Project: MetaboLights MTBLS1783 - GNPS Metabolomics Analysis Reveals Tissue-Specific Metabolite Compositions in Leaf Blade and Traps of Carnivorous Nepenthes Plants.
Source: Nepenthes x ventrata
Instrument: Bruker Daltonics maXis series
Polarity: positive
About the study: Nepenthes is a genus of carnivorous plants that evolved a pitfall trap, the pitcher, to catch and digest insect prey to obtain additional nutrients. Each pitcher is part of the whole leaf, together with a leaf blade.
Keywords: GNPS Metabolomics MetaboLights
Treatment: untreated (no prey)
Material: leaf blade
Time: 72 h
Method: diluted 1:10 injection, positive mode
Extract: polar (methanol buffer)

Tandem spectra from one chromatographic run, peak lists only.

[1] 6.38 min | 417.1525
46.0656: 75 | 60.9633: 135 | 78.0461: 55 | 79.0489: 91 | 110.0330: 80 | 117.0689: 51 | 123.0460: 113 | 124.0652: 66 | 133.0659: 49 | 145.0654: 64 | 146.9792: 91 | 155.0623: 80 | 165.0194: 69 | 167.0704: 999 | 168.0601: 71 | 173.0578: 133 | 174.0625: 82 | 181.0519: 113 | 205.0812: 77 | 220.0785: 75 | 233.0812: 99 | 234.0825: 66 | 236.1017: 44 | 339.0910: 102 | 386.1377: 55 | 387.1403: 362 | 399.0948: 53 | 417.1541: 586

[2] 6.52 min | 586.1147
107.0126: 74 | 123.0447: 347 | 125.0225: 57 | 127.0363: 109 | 135.0404: 76 | 139.0416: 146 | 143.0352: 101 | 153.0180: 999 | 154.0244: 87 | 171.0303: 74 | 176.0319: 64 | 245.0380: 70 | 247.0564: 74 | 251.0724: 57 | 257.0446: 66 | 259.0690: 69 | 271.0567: 176 | 283.0658: 89 | 285.0565: 102 | 297.0553: 57 | 339.0434: 55 | 358.0627: 66 | 393.0948: 64 | 406.0570: 66 | 419.0763: 57 | 425.0861: 105 | 434.0946: 70 | 539.0995: 109

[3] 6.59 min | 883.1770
83.9178: 92 | 127.0371: 84 | 140.0407: 97 | 147.0465: 84 | 151.0383: 138 | 153.0173: 999 | 154.0270: 157 | 231.0240: 101 | 247.0584: 147 | 259.0591: 138 | 271.0599: 599 | 272.0670: 188 | 274.7757: 82 | 285.0684: 94 | 287.0525: 314 | 288.0558: 77 | 289.0688: 106 | 292.0909: 82 | 303.0492: 384 | 331.0483: 109 | 393.0920: 307 | 407.0765: 84 | 409.0955: 263 | 410.0875: 154 | 411.1075: 162 | 551.9514: 87 | 563.1185: 191 | 579.1106: 106

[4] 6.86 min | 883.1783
123.0432: 152 | 151.0368: 90 | 152.1774: 64 | 153.0184: 999 | 154.0211: 228 | 179.0301: 54 | 259.0566: 126 | 260.0648: 62 | 271.0585: 444 | 272.0544: 94 | 275.0466: 62 | 283.0587: 124 | 287.0540: 200 | 288.0594: 74 | 291.0878: 76 | 301.0728: 102 | 303.0518: 146 | 305.9606: 72 | 365.0682: 122 | 393.0916: 128 | 394.1007: 78 | 409.0979: 130 | 419.0721: 74 | 420.2196: 66 | 441.0913: 58 | 543.1163: 76 | 563.1173: 130 | 564.1311: 66

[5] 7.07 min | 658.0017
127.0408: 91 | 221.0366: 134 | 363.9694: 86 | 385.9737: 76 | 498.0060: 71 | 513.0008: 79 | 600.0154: 63 | 602.0002: 109 | 629.8680: 81 | 656.0001: 61 | 658.0042: 999

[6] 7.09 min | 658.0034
305.0496: 56 | 318.9026: 97 | 327.9785: 61 | 355.9600: 69 | 357.9212: 51 | 368.9619: 72 | 372.9742: 82 | 374.9799: 128 | 375.9792: 77 | 384.9765: 195 | 388.9559: 82 | 390.7239: 59 | 392.0054: 79 | 392.0326: 108 | 493.5134: 51 | 511.2138: 92 | 532.0079: 54 | 584.0218: 85 | 600.0284: 161 | 602.0086: 51 | 613.0054: 69 | 629.0126: 59 | 641.0061: 72 | 641.9921: 64 | 656.0025: 154 | 658.0078: 999

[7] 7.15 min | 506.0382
113.0232: 96 | 123.0458: 61 | 131.0317: 66 | 159.0273: 117 | 193.0182: 56 | 199.0422: 113 | 257.0457: 73 | 303.0071: 63 | 303.0478: 999 | 303.1021: 73 | 304.0557: 181 | 306.0506: 80 | 329.9663: 75 | 356.9779: 145 | 374.9756: 281 | 375.9749: 108 | 384.9741: 77 | 386.9780: 59 | 387.0268: 75 | 388.9669: 106 | 390.9590: 235 | 391.9925: 91 | 392.9968: 84 | 414.9831: 87 | 430.9629: 66 | 452.0055: 68 | 453.9934: 70 | 479.0834: 59

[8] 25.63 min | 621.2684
111.1164: 47 | 165.0572: 58 | 252.1250: 52 | 402.1970: 44 | 432.1950: 55 | 447.2160: 156 | 448.2207: 64 | 468.1898: 46 | 472.0548: 43 | 473.1964: 84 | 473.2365: 69 | 474.2012: 109 | 474.9963: 54 | 475.2074: 241 | 476.2222: 74 | 477.2191: 51 | 492.2448: 104 | 504.2164: 49 | 530.2308: 54 | 533.2556: 215 | 534.2643: 73 | 561.2469: 999 | 562.2550: 283 | 563.2493: 73 | 589.2478: 74 | 593.2781: 65 | 619.4295: 50 | 621.2735: 851

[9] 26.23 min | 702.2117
73.0469: 581 | 91.0574: 229 | 147.0649: 128 | 149.0446: 137 | 167.0542: 163 | 207.0304: 334 | 223.0635: 999 | 224.0645: 163 | 266.9981: 499 | 281.0504: 487 | 282.0499: 149 | 283.0502: 170 | 285.0093: 238 | 297.0805: 332 | 299.0597: 406 | 300.0657: 133 | 341.0167: 404 | 342.0135: 130 | 355.0668: 744 | 356.0701: 273 | 357.0703: 146 | 359.0319: 149 | 371.1017: 899 | 372.1008: 261 | 429.0898: 186 | 430.0946: 143 | 445.1191: 349 | 446.1204: 239

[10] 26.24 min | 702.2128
73.0461: 544 | 91.0577: 98 | 147.0644: 172 | 149.0444: 101 | 223.0637: 831 | 224.0641: 257 | 225.0434: 118 | 226.0463: 86 | 266.9985: 338 | 268.0008: 80 | 281.0500: 533 | 282.0509: 138 | 285.0091: 270 | 297.0820: 100 | 299.0610: 245 | 300.0638: 135 | 341.0164: 245 | 342.0149: 164 | 355.0695: 612 | 356.0735: 220 | 359.0263: 93 | 371.1003: 999 | 372.1042: 360 | 373.0986: 165 | 429.0862: 231 | 430.0906: 139 | 445.1185: 336 | 446.1197: 233

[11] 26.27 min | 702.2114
73.0463: 595 | 147.0660: 122 | 149.0443: 215 | 167.0555: 102 | 207.0323: 343 | 223.0629: 993 | 224.0640: 185 | 225.0437: 237 | 266.9986: 503 | 267.9995: 183 | 281.0501: 677 | 285.0090: 287 | 297.0815: 216 | 299.0617: 323 | 341.0185: 385 | 342.0195: 135 | 355.0705: 801 | 356.0706: 273 | 357.0672: 133 | 359.0305: 164 | 371.1006: 999 | 372.1021: 344 | 373.0963: 280 | 429.0879: 298 | 430.0876: 164 | 445.1171: 592 | 446.1225: 122 | 447.1187: 160

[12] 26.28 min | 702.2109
73.0467: 468 | 91.0576: 171 | 147.0656: 105 | 149.0444: 150 | 167.0555: 183 | 207.0315: 254 | 223.0638: 778 | 225.0429: 189 | 266.9991: 510 | 281.0495: 659 | 282.0517: 228 | 283.0486: 115 | 285.0098: 164 | 297.0806: 221 | 299.0598: 292 | 341.0177: 411 | 355.0693: 732 | 356.0705: 231 | 357.0674: 139 | 359.0274: 174 | 371.1008: 999 | 372.1012: 278 | 373.0989: 171 | 429.0907: 192 | 430.0900: 128 | 445.1184: 378 | 446.1187: 214 | 447.1134: 128

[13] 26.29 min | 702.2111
73.0469: 687 | 147.0654: 193 | 149.0457: 218 | 167.0544: 133 | 207.0334: 182 | 223.0629: 839 | 224.0644: 162 | 225.0432: 161 | 266.9982: 422 | 267.9983: 102 | 281.0502: 597 | 282.0542: 123 | 285.0089: 164 | 297.0801: 277 | 299.0612: 302 | 341.0175: 468 | 342.0169: 125 | 355.0698: 684 | 356.0690: 264 | 359.0274: 167 | 371.1007: 999 | 372.1015: 350 | 373.1000: 131 | 429.0917: 150 | 430.0916: 96 | 445.1198: 554 | 446.1194: 208 | 447.1209: 102

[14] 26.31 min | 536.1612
73.0462: 345 | 74.0477: 111 | 91.0573: 307 | 147.0651: 269 | 148.0656: 100 | 149.0448: 206 | 167.0548: 170 | 207.0319: 246 | 221.0811: 84 | 223.0636: 87 | 239.0912: 100 | 266.9997: 100 | 281.0504: 999 | 281.2926: 98 | 282.0531: 126 | 282.2769: 617 | 283.0464: 84 | 299.0619: 486 | 300.0593: 165 | 301.0567: 89 | 324.9821: 76 | 326.9620: 278 | 342.0067: 80 | 415.0358: 244 | 503.1092: 278 | 504.1137: 109 | 505.1053: 177 | 519.1414: 264

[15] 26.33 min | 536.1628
73.0466: 393 | 91.0569: 109 | 147.0648: 451 | 149.0432: 199 | 167.0582: 86 | 172.1583: 57 | 207.0337: 89 | 221.0870: 97 | 223.0655: 59 | 225.0416: 69 | 265.0208: 90 | 281.0504: 999 | 282.0491: 220 | 282.2807: 224 | 283.0480: 54 | 299.0627: 458 | 299.3045: 120 | 300.0623: 182 | 301.0623: 63 | 326.9631: 74 | 341.0153: 176 | 344.9820: 54 | 415.0357: 156 | 503.1104: 194 | 505.1086: 75 | 519.1388: 81 | 521.1404: 52 | 536.1674: 69

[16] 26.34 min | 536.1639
73.0466: 252 | 91.0562: 173 | 147.0665: 355 | 149.0449: 350 | 167.0562: 301 | 207.0318: 277 | 221.0833: 137 | 225.0437: 77 | 225.0650: 93 | 265.0161: 83 | 281.0497: 999 | 281.2919: 110 | 282.0499: 238 | 282.2800: 270 | 283.0476: 157 | 286.0055: 75 | 299.0609: 420 | 300.0629: 99 | 326.9688: 140 | 328.9594: 91 | 341.0157: 68 | 342.0120: 69 | 415.0418: 274 | 416.0327: 120 | 503.1064: 361 | 504.1102: 188 | 519.1398: 234 | 536.1663: 75

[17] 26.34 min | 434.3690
95.0839: 53 | 105.0695: 41 | 151.0746: 999 | 152.0792: 150 | 191.1074: 112 | 205.1237: 95 | 432.3592: 48

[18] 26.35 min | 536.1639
73.0466: 324 | 91.0567: 131 | 102.0913: 76 | 118.0455: 77 | 147.0657: 587 | 148.0654: 104 | 149.0441: 214 | 167.0547: 309 | 207.0319: 132 | 265.0187: 72 | 266.0164: 78 | 266.9972: 80 | 281.0515: 999 | 282.0511: 185 | 282.2783: 269 | 283.0539: 156 | 299.0610: 486 | 299.3040: 87 | 300.0586: 130 | 326.9656: 130 | 327.9633: 84 | 341.0187: 124 | 415.0380: 143 | 417.0363: 80 | 503.1041: 203 | 504.1067: 125 | 505.1123: 75 | 519.1363: 150

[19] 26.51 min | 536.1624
73.0472: 259 | 91.0563: 67 | 147.0642: 353 | 149.0441: 221 | 167.0576: 75 | 168.0529: 43 | 207.0317: 111 | 221.0839: 110 | 223.0621: 97 | 265.0193: 131 | 281.0513: 999 | 281.2952: 111 | 282.0504: 223 | 282.2780: 399 | 283.0486: 135 | 297.0813: 58 | 299.0617: 274 | 300.0637: 56 | 301.0608: 61 | 326.9644: 197 | 341.0155: 44 | 344.9761: 61 | 415.0349: 109 | 417.0378: 61 | 503.1071: 279 | 504.1094: 74 | 505.1031: 77 | 519.1412: 200

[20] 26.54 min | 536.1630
73.0467: 416 | 91.0566: 185 | 147.0649: 638 | 148.0642: 123 | 149.0441: 481 | 167.0540: 320 | 207.0311: 156 | 221.0845: 122 | 223.0638: 118 | 256.2634: 65 | 265.0205: 120 | 281.0517: 999 | 281.3015: 88 | 282.0543: 186 | 282.2784: 580 | 283.0499: 160 | 283.2852: 92 | 299.0607: 577 | 300.0623: 127 | 301.0580: 70 | 341.0168: 72 | 415.0375: 181 | 416.0360: 77 | 503.1087: 355 | 504.1111: 169 | 519.1373: 175 | 520.1416: 101 | 536.1607: 86

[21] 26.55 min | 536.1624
73.0465: 293 | 147.0656: 416 | 149.0444: 318 | 167.0556: 145 | 207.0341: 95 | 221.0840: 78 | 223.0655: 115 | 239.0931: 69 | 265.0207: 108 | 281.0514: 999 | 281.2953: 124 | 282.0517: 87 | 282.2794: 450 | 283.0484: 165 | 299.0620: 452 | 299.3047: 62 | 300.0623: 94 | 301.0600: 74 | 326.9667: 123 | 341.0120: 60 | 344.9751: 67 | 415.0327: 201 | 503.1098: 213 | 504.1098: 105 | 505.1003: 64 | 519.1374: 153 | 520.1414: 63 | 536.1645: 55

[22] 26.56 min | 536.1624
73.0471: 489 | 91.0585: 146 | 147.0653: 555 | 149.0433: 458 | 167.0544: 299 | 207.0314: 149 | 221.0867: 106 | 225.0424: 109 | 239.0926: 95 | 265.0194: 143 | 281.0496: 999 | 281.2943: 93 | 282.0512: 184 | 282.2778: 609 | 283.0484: 200 | 283.2793: 179 | 299.0597: 488 | 299.3037: 110 | 300.0669: 86 | 301.0614: 93 | 326.9651: 116 | 341.0114: 97 | 359.0274: 84 | 415.0365: 167 | 503.1100: 322 | 504.1062: 285 | 505.1061: 100 | 519.1405: 157

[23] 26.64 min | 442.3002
59.0135: 586 | 79.0525: 653 | 83.0870: 746 | 95.0851: 466 | 130.0581: 413 | 133.0152: 560 | 134.0876: 413 | 146.1008: 746 | 151.0987: 506 | 191.1748: 533 | 200.9693: 453 | 201.1626: 560 | 204.0420: 626 | 207.1315: 413 | 223.1440: 493 | 269.1345: 413 | 278.9720: 506 | 298.2612: 560 | 299.0623: 386 | 310.0365: 480 | 315.1512: 386 | 316.1577: 613 | 320.9950: 759 | 405.3491: 453 | 423.3695: 480 | 439.4022: 426 | 440.4239: 386 | 442.3023: 999

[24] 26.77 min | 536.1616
57.0754: 82 | 73.0472: 201 | 91.0567: 185 | 109.1027: 100 | 111.0815: 95 | 147.0654: 184 | 147.0825: 97 | 149.0441: 169 | 167.0546: 143 | 225.0589: 90 | 248.1297: 82 | 264.7933: 94 | 265.0240: 85 | 267.0024: 135 | 281.0497: 999 | 281.2962: 165 | 282.2794: 824 | 283.2987: 82 | 297.0788: 82 | 299.0604: 318 | 299.3027: 223 | 300.0606: 129 | 342.0206: 88 | 344.9844: 100 | 415.0445: 169 | 416.0374: 112 | 503.1079: 262 | 520.1315: 124

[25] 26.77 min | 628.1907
73.0461: 398 | 74.0480: 127 | 89.0570: 122 | 142.0613: 117 | 149.0428: 199 | 207.0333: 239 | 223.0619: 512 | 224.0670: 137 | 225.0432: 147 | 265.0287: 92 | 266.9993: 311 | 268.0029: 104 | 281.0506: 176 | 282.0486: 107 | 285.0159: 114 | 297.0876: 179 | 299.0617: 383 | 324.9826: 99 | 341.0188: 104 | 355.0679: 318 | 356.0662: 119 | 359.0391: 119 | 371.0997: 999 | 372.1026: 191 | 373.0965: 259 | 430.0770: 94 | 445.1129: 154 | 578.1244: 97

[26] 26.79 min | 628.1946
73.0471: 449 | 147.0630: 114 | 149.0450: 65 | 167.0550: 125 | 207.0308: 187 | 223.0637: 612 | 225.0439: 160 | 267.0000: 202 | 267.9976: 100 | 268.9967: 66 | 281.0500: 436 | 282.0527: 125 | 283.0520: 77 | 286.0116: 74 | 292.7392: 69 | 297.0873: 125 | 298.0829: 68 | 299.0614: 180 | 300.0669: 69 | 355.0706: 478 | 356.0668: 116 | 357.0670: 105 | 371.0994: 999 | 372.1029: 221 | 373.1026: 230 | 445.1201: 283 | 446.1210: 112 | 447.1192: 101

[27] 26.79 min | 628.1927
73.0467: 409 | 91.0559: 69 | 105.0718: 58 | 149.0441: 139 | 167.0588: 65 | 207.0329: 211 | 208.0340: 86 | 223.0640: 863 | 224.0630: 109 | 225.0435: 94 | 266.9963: 247 | 267.9968: 100 | 281.0498: 295 | 282.0505: 101 | 283.0536: 67 | 285.0107: 182 | 297.0834: 102 | 299.0611: 253 | 341.0197: 102 | 355.0682: 386 | 356.0681: 146 | 357.0736: 101 | 371.1013: 999 | 372.1052: 260 | 373.1030: 148 | 431.0977: 60 | 445.1211: 347 | 446.1273: 65

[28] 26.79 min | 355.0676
56.0063: 168 | 73.0460: 999 | 74.0512: 100 | 85.1034: 121 | 91.0571: 440 | 119.9202: 121 | 133.0676: 81 | 134.0748: 97 | 135.1186: 134 | 156.8744: 118 | 177.9830: 163 | 182.8825: 118 | 192.9862: 123 | 193.9757: 107 | 195.1016: 105 | 202.8746: 87 | 210.0913: 147 | 222.9367: 113 | 243.0125: 100 | 243.1335: 110 | 250.9635: 181 | 251.9656: 94 | 254.8681: 118 | 266.9968: 289 | 272.8830: 94 | 285.0139: 155 | 297.2739: 97 | 355.0649: 181

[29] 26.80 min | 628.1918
73.0467: 365 | 91.0577: 108 | 149.0428: 72 | 207.0316: 131 | 223.0632: 495 | 224.0636: 135 | 225.0432: 280 | 226.0459: 56 | 266.9966: 403 | 267.9958: 75 | 268.9940: 64 | 281.0510: 419 | 285.0068: 98 | 286.0071: 70 | 297.0834: 130 | 299.0629: 219 | 300.0644: 60 | 301.0536: 63 | 341.0136: 95 | 355.0700: 271 | 356.0692: 145 | 371.1009: 999 | 372.1029: 297 | 373.0983: 134 | 429.0891: 81 | 445.1204: 145 | 446.1170: 107 | 447.1178: 61

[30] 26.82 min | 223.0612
73.0466: 491 | 75.0254: 80 | 91.0577: 208 | 94.0682: 70 | 105.0439: 68 | 115.0018: 146 | 115.0250: 75 | 118.9980: 107 | 119.9964: 91 | 122.0117: 73 | 131.0714: 72 | 133.0131: 96 | 138.9807: 73 | 151.0222: 124 | 153.9842: 70 | 155.9752: 135 | 156.9806: 72 | 166.9825: 70 | 175.9765: 140 | 178.9666: 122 | 190.9994: 330 | 200.9693: 111 | 207.0325: 999 | 207.1885: 151 | 208.0338: 85 | 208.0637: 88 | 209.0150: 140 | 211.0085: 70

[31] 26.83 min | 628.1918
73.0466: 503 | 91.0569: 62 | 147.0668: 82 | 149.0441: 85 | 207.0316: 227 | 208.0340: 89 | 223.0634: 666 | 224.0669: 130 | 225.0432: 193 | 266.9981: 280 | 267.9966: 52 | 281.0493: 385 | 282.0507: 74 | 285.0106: 166 | 297.0819: 210 | 299.0624: 152 | 300.0643: 71 | 341.0195: 132 | 355.0710: 373 | 356.0693: 82 | 357.0748: 61 | 359.0252: 74 | 371.1015: 999 | 372.1020: 292 | 373.0986: 195 | 429.0878: 68 | 445.1216: 205 | 446.1175: 67

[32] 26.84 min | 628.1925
73.0471: 415 | 91.0569: 159 | 147.0654: 61 | 149.0454: 112 | 167.0549: 74 | 207.0333: 203 | 223.0633: 700 | 224.0645: 162 | 225.0415: 286 | 266.9997: 426 | 267.9991: 189 | 281.0517: 548 | 282.0531: 168 | 283.0496: 59 | 285.0092: 243 | 286.0064: 93 | 297.0822: 234 | 298.0851: 122 | 299.0647: 200 | 341.0180: 156 | 355.0694: 487 | 356.0680: 96 | 359.0279: 80 | 371.1018: 999 | 372.0989: 237 | 373.0993: 210 | 445.1200: 295 | 446.1233: 142

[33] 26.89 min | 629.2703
57.0716: 111 | 73.0468: 242 | 103.0410: 92 | 125.1306: 90 | 133.0876: 106 | 147.0674: 100 | 167.0579: 117 | 207.0290: 195 | 208.0346: 119 | 223.0645: 565 | 225.0462: 276 | 236.8583: 92 | 267.0019: 137 | 268.0022: 115 | 281.0529: 180 | 282.0488: 102 | 283.0463: 137 | 297.0848: 213 | 299.0578: 139 | 341.0166: 158 | 355.0702: 190 | 356.0737: 94 | 357.0612: 170 | 371.0984: 802 | 372.1042: 139 | 373.0987: 115 | 446.1331: 197 | 629.2731: 999

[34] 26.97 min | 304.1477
169.0791: 49 | 181.0835: 59 | 186.0741: 44 | 188.0824: 54 | 193.0746: 88 | 194.0781: 54 | 194.1010: 60 | 198.0657: 50 | 200.0786: 143 | 201.0905: 120 | 201.1106: 60 | 202.0994: 61 | 205.0756: 80 | 207.0903: 131 | 208.1012: 122 | 214.0824: 45 | 217.1194: 41 | 222.0943: 51 | 230.1267: 170 | 237.1206: 999 | 238.1205: 89 | 244.1281: 179 | 250.1286: 106 | 258.1273: 70 | 259.1338: 67 | 260.1278: 44 | 261.1481: 47 | 274.1400: 68

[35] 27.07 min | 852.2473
73.0465: 235 | 91.0551: 116 | 147.0664: 139 | 167.0558: 109 | 221.0822: 120 | 223.0637: 321 | 225.0442: 130 | 239.0922: 87 | 266.9990: 164 | 281.0505: 477 | 295.1045: 93 | 297.0811: 109 | 298.0808: 117 | 299.0576: 195 | 341.0176: 321 | 343.0150: 100 | 355.0697: 999 | 356.0684: 430 | 357.0705: 212 | 359.0291: 131 | 360.0258: 109 | 371.0999: 482 | 372.1060: 392 | 373.0961: 214 | 430.0875: 164 | 445.1205: 323 | 817.2144: 85 | 852.2527: 116

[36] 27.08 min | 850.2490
73.0458: 85 | 149.0448: 119 | 167.0569: 103 | 223.0669: 119 | 223.1315: 83 | 224.0635: 98 | 266.9999: 247 | 281.0527: 418 | 282.0503: 84 | 285.0101: 185 | 286.0131: 71 | 297.0840: 163 | 298.0826: 90 | 299.0657: 70 | 341.0199: 185 | 342.0215: 132 | 355.0693: 999 | 356.0703: 284 | 357.0667: 204 | 359.0246: 72 | 371.1002: 418 | 372.1043: 124 | 373.1063: 107 | 430.0913: 112 | 445.1173: 421 | 446.1299: 101 | 520.1354: 71 | 577.1228: 76

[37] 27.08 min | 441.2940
45.0328: 104 | 56.0482: 102 | 87.9679: 57 | 88.0758: 88 | 93.0807: 71 | 97.0451: 57 | 100.1096: 59 | 116.0544: 69 | 116.9868: 80 | 134.0892: 69 | 225.1110: 53 | 239.1521: 86 | 240.1491: 88 | 309.1195: 57 | 315.1689: 96 | 399.3250: 45 | 423.3625: 98 | 425.3340: 47 | 441.2971: 999

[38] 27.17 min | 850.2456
73.0476: 207 | 75.0463: 102 | 223.0647: 395 | 224.0704: 111 | 225.0652: 141 | 267.0036: 236 | 268.9948: 111 | 281.0473: 347 | 285.0074: 250 | 287.0226: 116 | 297.0781: 209 | 299.0675: 132 | 341.0202: 311 | 355.0703: 999 | 356.0672: 481 | 357.0594: 104 | 357.0836: 120 | 359.0232: 157 | 360.0333: 166 | 371.1010: 667 | 372.0991: 186 | 419.9852: 161 | 429.0909: 114 | 430.0968: 102 | 445.1220: 363 | 446.1207: 175 | 519.1432: 191 | 850.2427: 107

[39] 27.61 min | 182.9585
53.9377: 58 | 56.9423: 248 | 74.9529: 83 | 77.0379: 77 | 80.9139: 88 | 87.9223: 81 | 90.9481: 139 | 96.9370: 45 | 97.9682: 999 | 99.9334: 94 | 101.1063: 49 | 113.9639: 312 | 126.9660: 120 | 131.9740: 317 | 131.9997: 68 | 133.9887: 96 | 136.9677: 92 | 141.9571: 190 | 150.8356: 56 | 153.0525: 71 | 154.0645: 137 | 155.9700: 88 | 159.9708: 126 | 159.9909: 71 | 160.9703: 71

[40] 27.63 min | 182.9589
51.9400: 102 | 56.9413: 110 | 74.9514: 173 | 83.9290: 74 | 88.9544: 96 | 90.9467: 94 | 97.9683: 999 | 102.9477: 138 | 108.0242: 91 | 113.9615: 281 | 116.9699: 91 | 117.9802: 66 | 125.9555: 127 | 128.9514: 99 | 131.8415: 55 | 131.9572: 55 | 131.9739: 105 | 132.9720: 61 | 136.9548: 88 | 141.9332: 55 | 141.9572: 198 | 143.9323: 107 | 143.9814: 110 | 151.9340: 99 | 154.0757: 113 | 159.9630: 91

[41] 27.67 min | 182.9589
56.9413: 447 | 71.9517: 82 | 72.9377: 139 | 74.9509: 85 | 90.9465: 195 | 94.0389: 72 | 97.9680: 458 | 99.9468: 85 | 108.9634: 102 | 113.9637: 441 | 115.9783: 256 | 117.9776: 82 | 118.9437: 87 | 119.9477: 85 | 125.9630: 78 | 127.9572: 96 | 129.9331: 78 | 131.9732: 999 | 132.9771: 124 | 133.9592: 70 | 139.9657: 119 | 141.9560: 224 | 146.9774: 76 | 150.9558: 109 | 154.0598: 82 | 158.9767: 122 | 159.9690: 252 | 167.9736: 80
